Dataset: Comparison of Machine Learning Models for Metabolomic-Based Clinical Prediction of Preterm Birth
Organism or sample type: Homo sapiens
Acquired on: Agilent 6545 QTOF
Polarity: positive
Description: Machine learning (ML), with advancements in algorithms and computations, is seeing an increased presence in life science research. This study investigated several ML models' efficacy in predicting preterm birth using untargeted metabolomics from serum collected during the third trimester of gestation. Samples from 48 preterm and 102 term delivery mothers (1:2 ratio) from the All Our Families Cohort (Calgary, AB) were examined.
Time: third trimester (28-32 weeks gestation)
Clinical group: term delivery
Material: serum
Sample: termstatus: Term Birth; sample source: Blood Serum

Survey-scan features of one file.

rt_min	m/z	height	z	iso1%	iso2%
1.23	132.987	8.0e2	-	-	-
1.23	66.004	2.5e3	-	-	-
1.23	89.507	2.3e3	-	-	-
1.23	86.517	1.6e3	-	-	-
1.23	193.997	1.6e3	-	-	-
1.23	112.990	1.5e3	-	-	-
1.23	85.498	8.8e2	-	-	-
1.23	147.030	8.0e2	-	-	-
1.23	120.014	7.7e2	-	-	-
1.24	192.979	4.0e3	-	-	-
1.24	154.084	1.7e3	-	-	-
1.24	270.107	1.4e3	-	-	-
1.24	277.088	8.4e2	-	-	-
1.25	219.083	2.9e3	-	-	-
1.25	127.048	1.6e3	-	-	-
1.25	313.079	1.5e3	-	-	-
1.25	156.063	1.5e3	-	-	-
1.25	196.042	9.7e2	-	-	-
1.25	333.044	8.5e2	-	-	-
1.25	324.127	8.3e2	-	-	-
1.25	208.093	8.2e2	-	-	-
1.25	111.020	7.1e2	-	-	-
1.25	221.032	3.9e3	-	-	-
1.25	299.028	1.8e3	-	-	-
1.25	208.068	1.4e3	-	-	-
1.25	140.031	1.0e3	-	-	-
1.25	126.025	9.9e2	-	-	-
1.26	160.132	5.4e3	1	11	-
1.26	205.067	4.4e3	1	10	-
1.26	302.120	3.8e3	1	15	-
1.26	204.063	2.8e3	-	-	-
1.26	194.618	2.8e3	2	25	-
1.26	240.083	2.3e3	-	-	-
1.26	152.031	2.1e3	-	-	-
1.26	147.077	1.9e3	-	-	-
1.26	247.078	1.6e3	-	-	-
1.26	273.093	1.3e3	-	-	-
1.26	217.097	1.3e3	-	-	-
1.26	284.169	1.2e3	-	-	-
1.26	293.169	1.1e3	-	-	-
1.26	219.017	1.1e3	-	-	-
1.26	308.132	1.0e3	-	-	-
1.26	155.081	9.4e2	-	-	-
1.26	167.088	8.7e2	-	-	-
1.26	98.096	7.7e2	-	-	-
1.26	130.526	7.7e2	-	-	-
1.26	269.113	7.6e2	-	-	-
1.26	247.129	7.6e2	-	-	-
1.26	211.068	7.3e2	-	-	-
1.26	274.186	7.2e2	-	-	-
1.26	315.001	7.1e2	-	-	-
1.26	186.112	5.6e3	-	-	-
1.26	216.097	5.4e3	-	-	-
1.26	172.096	3.8e3	-	-	-
1.26	388.228	3.4e3	1	16	-
1.26	234.097	3.4e3	1	12	-
1.26	128.070	3.3e3	-	-	-
1.26	174.150	3.3e3	-	-	-
1.26	104.052	3.1e3	-	-	-
1.26	208.153	3.0e3	-	-	-
1.26	299.195	2.8e3	1	18	-
1.26	138.090	2.8e3	-	-	-
1.26	246.096	2.6e3	-	-	-
1.26	176.091	2.5e3	-	-	-
1.26	259.128	2.4e3	-	-	-
1.26	174.991	2.2e3	-	-	-
1.26	318.078	1.9e3	-	-	-
1.26	219.100	1.9e3	-	-	-
1.26	156.101	1.7e3	-	-	-
1.26	158.117	1.6e3	-	-	-
1.26	172.133	1.6e3	-	-	-
1.26	230.063	1.6e3	-	-	-
1.26	126.053	1.5e3	-	-	-
1.26	187.108	1.5e3	-	-	-
1.26	227.102	1.4e3	-	-	-
1.26	315.190	1.4e3	-	-	-
1.26	224.088	1.4e3	-	-	-
1.26	267.057	1.4e3	-	-	-
1.26	293.242	1.3e3	-	-	-
1.26	100.075	1.2e3	-	-	-
1.26	574.292	1.2e3	-	-	-
1.26	282.094	1.2e3	-	-	-
1.26	339.138	1.2e3	-	-	-
1.26	227.138	1.2e3	-	-	-
1.26	139.050	1.1e3	-	-	-
1.26	226.107	9.5e2	-	-	-
1.26	278.644	9.4e2	2	40	-
1.26	190.143	9.1e2	-	-	-
1.26	56.049	8.6e2	-	-	-
1.26	116.106	8.5e2	-	-	-
1.26	282.117	8.5e2	-	-	-
1.26	254.123	8.4e2	-	-	-
1.26	386.200	8.4e2	-	-	-
1.26	224.061	8.1e2	-	-	-
1.26	250.127	8.0e2	-	-	-
1.26	104.070	7.9e2	-	-	-
1.26	263.109	7.5e2	-	-	-
1.26	236.111	7.4e2	-	-	-
1.26	303.030	7.4e2	-	-	-
1.27	124.086	5.8e3	-	-	-
1.27	147.043	5.7e3	-	-	-
1.27	180.101	5.6e3	1	11	-
1.27	113.107	5.4e3	-	-	-
1.27	174.114	5.1e3	-	-	-
1.27	95.048	4.4e3	-	-	-
1.27	160.107	4.4e3	-	-	-
1.27	148.096	3.9e3	-	-	-
1.27	153.040	3.8e3	-	-	-
1.27	344.132	3.7e3	1	18	-
1.27	287.649	3.6e3	2	39	-
1.27	214.106	2.6e3	-	-	-
1.27	110.059	2.4e3	-	-	-
1.27	138.052	2.4e3	-	-	-
1.27	152.069	2.4e3	-	-	-
1.27	244.125	2.2e3	-	-	-
1.27	216.122	2.2e3	-	-	-
1.27	110.070	2.1e3	-	-	-
1.27	242.100	2.0e3	-	-	-
1.27	203.138	2.0e3	-	-	-
1.27	143.032	1.9e3	-	-	-
1.27	204.123	1.9e3	-	-	-
1.27	200.100	1.8e3	-	-	-
1.27	198.112	1.8e3	-	-	-
1.27	305.083	1.8e3	-	-	-
1.27	312.110	1.8e3	-	-	-
1.27	102.055	1.7e3	-	-	-
1.27	248.112	1.7e3	-	-	-
1.27	126.065	1.6e3	-	-	-
1.27	175.116	1.5e3	-	-	-
1.27	228.122	1.5e3	-	-	-
1.27	113.031	1.5e3	-	-	-
1.27	114.054	1.4e3	-	-	-
1.27	184.058	1.4e3	-	-	-
1.27	318.117	1.4e3	-	-	-
1.27	230.112	1.3e3	-	-	-
1.27	200.124	1.3e3	-	-	-
1.27	84.044	1.3e3	-	-	-
1.27	206.102	1.2e3	-	-	-
1.27	275.121	1.2e3	-	-	-
1.27	246.133	1.2e3	-	-	-
1.27	230.137	1.2e3	-	-	-
1.27	171.112	1.1e3	-	-	-
1.27	95.024	9.9e2	-	-	-
1.27	139.074	9.6e2	-	-	-
1.27	212.089	9.4e2	-	-	-
1.27	214.142	9.2e2	-	-	-
1.27	326.122	9.1e2	-	-	-
1.27	381.135	8.9e2	-	-	-
1.27	196.096	8.6e2	-	-	-
1.27	157.097	8.1e2	-	-	-
1.27	267.169	8.1e2	-	-	-
1.27	226.068	8.0e2	-	-	-
1.27	171.148	7.9e2	-	-	-
1.27	170.117	7.8e2	-	-	-
1.27	331.206	7.6e2	-	-	-
1.27	323.194	7.5e2	-	-	-
1.27	201.123	7.3e2	-	-	-
1.27	176.127	7.2e2	-	-	-
1.27	160.061	6.9e2	-	-	-
1.28	241.153	2.5e3	1	18	-
1.28	276.215	2.5e3	1	15	-
1.28	236.998	1.8e3	-	-	-
1.28	191.021	1.7e3	-	-	-
1.28	210.111	1.7e3	-	-	-
1.28	234.132	1.6e3	-	-	-
1.28	316.135	1.6e3	1	24	-
1.28	233.099	1.5e3	-	-	-
1.28	172.040	1.5e3	-	-	-
1.28	190.053	1.4e3	-	-	-
1.28	102.127	1.3e3	-	-	-
1.28	206.138	1.2e3	-	-	-
1.28	254.099	1.1e3	-	-	-
1.28	184.107	1.1e3	-	-	-
1.28	174.077	9.5e2	-	-	-
1.28	209.089	9.0e2	-	-	-
1.28	170.091	8.7e2	-	-	-
1.28	225.122	7.9e2	-	-	-
1.28	310.145	7.5e2	-	-	-
1.28	226.045	7.4e2	-	-	-
1.28	252.987	7.3e2	-	-	-
1.28	181.047	7.1e2	-	-	-
1.28	233.981	7.0e2	-	-	-
1.28	305.119	1.3e3	-	-	-
1.28	170.012	1.1e3	-	-	-
1.28	251.043	9.5e2	-	-	-
1.28	337.145	9.0e2	-	-	-
1.29	214.068	4.7e3	-	-	-
1.29	89.071	4.1e3	-	-	-
1.29	245.099	2.4e3	-	-	-
1.29	119.036	2.0e3	-	-	-
1.29	261.093	1.7e3	-	-	-
1.29	111.053	1.6e3	-	-	-
1.29	153.064	1.1e3	-	-	-
1.29	323.027	7.5e2	-	-	-
1.29	72.044	7.7e2	-	-	-
1.29	242.137	7.1e2	-	-	-
1.30	162.017	1.2e3	-	-	-
1.30	110.974	9.9e2	-	-	-
1.31	244.993	4.3e3	-	-	-
1.31	124.507	7.8e2	-	-	-
1.31	326.991	6.9e2	-	-	-
1.31	193.973	2.0e3	-	-	-
1.32	201.072	1.5e3	-	-	-
1.32	259.010	7.3e2	-	-	-
1.32	156.137	2.5e3	-	-	-
1.32	234.999	1.2e3	-	-	-
1.33	176.029	1.3e3	-	-	-
1.33	357.007	1.0e3	-	-	-
1.35	87.099	4.6e3	-	-	-
1.35	229.067	3.6e3	1	15	-
1.35	337.040	2.0e3	-	-	-
1.36	200.089	4.3e3	1	10	-
1.36	176.065	1.0e3	-	-	-
1.38	213.036	1.8e3	-	-	-
1.38	259.024	9.6e2	-	-	-
1.39	215.068	1.6e3	-	-	-
1.40	216.050	9.6e2	-	-	-
1.40	286.043	7.5e2	-	-	-
1.41	81.009	8.1e2	-	-	-
1.42	209.059	9.3e2	-	-	-
1.43	269.053	2.0e3	-	-	-
1.44	112.530	1.8e3	-	-	-
1.45	244.079	7.9e2	-	-	-
1.45	64.977	7.2e2	-	-	-
1.45	133.033	3.4e3	-	-	-
1.46	102.012	7.7e2	-	-	-
1.47	117.054	9.3e2	-	-	-
1.47	191.971	8.0e2	-	-	-
1.47	86.517	2.3e3	-	-	-
1.47	172.058	2.1e3	-	-	-
1.47	94.504	9.2e2	-	-	-
1.48	163.016	9.1e2	-	-	-
1.49	224.127	9.8e2	-	-	-
1.49	219.017	7.3e2	-	-	-
1.50	228.084	1.8e3	-	-	-
1.50	175.059	7.3e2	-	-	-
1.51	249.027	1.3e3	-	-	-
1.51	215.088	2.5e3	-	-	-
1.51	213.123	1.7e3	-	-	-
1.51	176.029	1.1e3	-	-	-
1.52	154.047	5.4e3	-	-	-
1.52	240.123	7.0e2	-	-	-
1.52	365.140	8.1e2	-	-	-
1.53	327.190	1.5e3	1	21	-
1.53	196.097	1.2e3	-	-	-
1.53	162.997	1.0e3	-	-	-
1.53	243.083	4.3e3	-	-	-
1.53	216.054	1.4e3	-	-	-
1.53	291.069	1.1e3	-	-	-
1.53	152.031	8.6e2	-	-	-
1.54	250.104	2.7e3	1	12	-
1.54	316.135	2.5e3	1	15	-
1.54	277.146	8.1e2	-	-	-
1.55	191.023	7.9e2	-	-	-
1.56	176.066	5.3e3	-	-	-
1.56	154.083	2.2e3	-	-	-
1.56	189.007	1.0e3	-	-	-
1.56	282.190	9.3e2	-	-	-
1.57	280.091	1.4e3	-	-	-
1.57	109.076	4.8e3	1	7	-
1.57	262.096	1.5e3	-	-	-
1.58	108.042	4.3e3	-	-	-
1.58	163.047	1.4e3	-	-	-
1.58	102.127	1.1e3	-	-	-
1.59	100.075	1.1e3	-	-	-
1.60	261.093	3.0e3	-	-	-
1.60	86.060	1.0e3	-	-	-
1.62	260.112	2.4e3	1	17	-
1.62	232.128	1.6e3	-	-	-
1.62	212.089	3.0e3	-	-	-
1.63	176.051	9.1e2	-	-	-
1.63	252.089	8.5e2	-	-	-
1.63	155.118	1.2e3	-	-	-
1.63	167.079	1.1e3	-	-	-
1.63	234.133	1.1e3	-	-	-
1.65	289.150	1.5e3	-	-	-
1.66	124.075	1.4e3	-	-	-
1.66	241.067	1.0e3	-	-	-
1.66	164.106	7.3e2	-	-	-
1.68	150.052	1.5e3	-	-	-
1.68	251.136	9.6e2	-	-	-
1.69	174.052	7.0e2	-	-	-
1.69	245.099	1.8e3	-	-	-
1.70	203.088	1.2e3	-	-	-
1.70	88.932	1.1e3	-	-	-
1.71	152.069	3.8e3	-	-	-
1.71	153.065	3.8e3	-	-	-
1.71	204.123	2.2e3	-	-	-
1.71	225.123	1.5e3	-	-	-
1.72	201.073	2.5e3	-	-	-
1.72	88.076	1.9e3	-	-	-
1.72	200.127	1.7e3	-	-	-
1.72	137.019	1.2e3	-	-	-
1.72	183.062	9.3e2	-	-	-
1.72	141.959	5.4e3	1	6	-
1.72	171.062	3.5e3	1	8	-
1.72	247.105	9.3e2	-	-	-
1.72	323.063	7.3e2	-	-	-
1.73	185.078	2.2e3	-	-	-
1.73	146.117	1.2e3	-	-	-
1.73	98.025	9.9e2	-	-	-
1.73	165.063	8.5e2	-	-	-
1.74	184.058	2.1e3	-	-	-
1.74	213.073	2.8e3	-	-	-
1.74	238.104	1.0e3	-	-	-
1.74	170.078	8.1e2	-	-	-
1.75	162.036	1.8e3	-	-	-
1.76	175.059	3.3e3	-	-	-
1.76	237.034	2.0e3	-	-	-
1.77	190.045	2.2e3	-	-	-
1.77	327.095	9.1e2	-	-	-
1.78	133.051	2.3e3	-	-	-
1.78	112.990	1.3e3	-	-	-
1.78	253.066	1.2e3	-	-	-
1.78	281.053	9.4e2	-	-	-
1.78	132.043	8.4e2	-	-	-
1.78	521.087	8.3e2	-	-	-
1.78	87.028	7.7e2	-	-	-
1.78	126.531	7.6e2	-	-	-
1.78	343.033	7.1e2	-	-	-
1.78	113.963	5.5e3	-	-	-
1.78	395.059	4.5e3	-	-	-
1.78	275.047	4.2e3	1	10	-
1.78	97.991	2.6e3	-	-	-
1.78	293.053	2.4e3	-	-	-
1.78	72.937	2.3e3	-	-	-
1.78	193.997	1.9e3	-	-	-
1.78	217.038	1.4e3	-	-	-
1.78	115.075	1.4e3	-	-	-
1.78	210.989	1.2e3	-	-	-
1.78	219.053	1.2e3	-	-	-
1.78	303.035	1.1e3	-	-	-
1.78	127.036	7.3e2	-	-	-
1.79	269.030	5.2e3	1	10	-
1.79	184.027	2.7e3	-	-	-
1.79	69.033	2.1e3	-	-	-
1.79	181.989	1.4e3	-	-	-
1.79	262.012	1.2e3	-	-	-
1.79	107.541	9.8e2	-	-	-
1.79	164.920	8.4e2	-	-	-
1.79	288.074	8.3e2	-	-	-
1.79	225.054	8.0e2	-	-	-
1.79	241.026	7.9e2	-	-	-
1.79	131.001	5.7e3	-	-	-
1.79	154.047	5.6e3	-	-	-
1.79	247.048	5.2e3	1	11	-
1.79	109.023	1.5e3	-	-	-
1.79	351.095	1.3e3	-	-	-
1.79	143.001	1.2e3	-	-	-
1.79	227.052	1.1e3	-	-	-
1.79	69.515	1.0e3	-	-	-
1.79	337.016	8.1e2	-	-	-
1.79	211.027	7.7e2	-	-	-
1.79	320.025	7.5e2	-	-	-
1.79	107.967	7.4e2	-	-	-
1.79	354.007	7.4e2	-	-	-
1.80	166.017	3.6e3	-	-	-
1.80	361.076	2.8e3	1	14	-
1.80	339.095	1.2e3	-	-	-
1.80	373.077	1.0e3	-	-	-
1.80	233.059	7.8e2	-	-	-
1.81	56.964	1.9e3	-	-	-
1.81	205.997	8.2e2	-	-	-
1.82	216.123	2.0e3	-	-	-
1.82	190.107	8.7e2	-	-	-
1.83	293.090	4.9e3	1	11	-
1.83	299.106	1.5e3	-	-	-
1.84	168.122	1.3e3	-	-	-
1.84	95.527	6.9e2	-	-	-
1.85	141.049	1.8e3	-	-	-
1.85	189.050	1.7e3	-	-	-
1.85	252.038	1.6e3	-	-	-
1.85	89.059	1.1e3	-	-	-
1.86	170.072	9.7e2	-	-	-
1.87	103.086	1.3e3	-	-	-
1.87	125.068	1.2e3	-	-	-
1.88	217.096	1.8e3	1	19	-
1.88	284.112	1.6e3	1	16	-
1.89	297.090	9.5e2	-	-	-
1.89	133.033	8.0e2	-	-	-
1.90	143.067	5.8e3	-	-	-
1.90	116.016	5.0e3	1	8	-
1.90	275.109	2.1e3	-	-	-
1.90	255.083	1.6e3	-	-	-
1.90	176.127	7.1e2	-	-	-
1.91	293.146	1.3e3	-	-	-
1.91	137.998	1.2e3	-	-	-
1.92	259.078	2.8e3	1	12	-
1.92	157.046	2.4e3	-	-	-
1.92	210.073	1.3e3	-	-	-
1.93	124.544	7.6e2	-	-	-
1.94	223.105	2.6e3	-	-	-
1.94	149.037	8.3e2	-	-	-
1.94	171.020	4.5e3	-	-	-
1.94	303.103	9.1e2	-	-	-
1.94	202.107	8.0e2	-	-	-
1.94	119.089	7.5e2	-	-	-
1.95	100.075	2.3e3	-	-	-
1.95	269.112	8.6e2	-	-	-
1.96	90.091	1.8e3	-	-	-
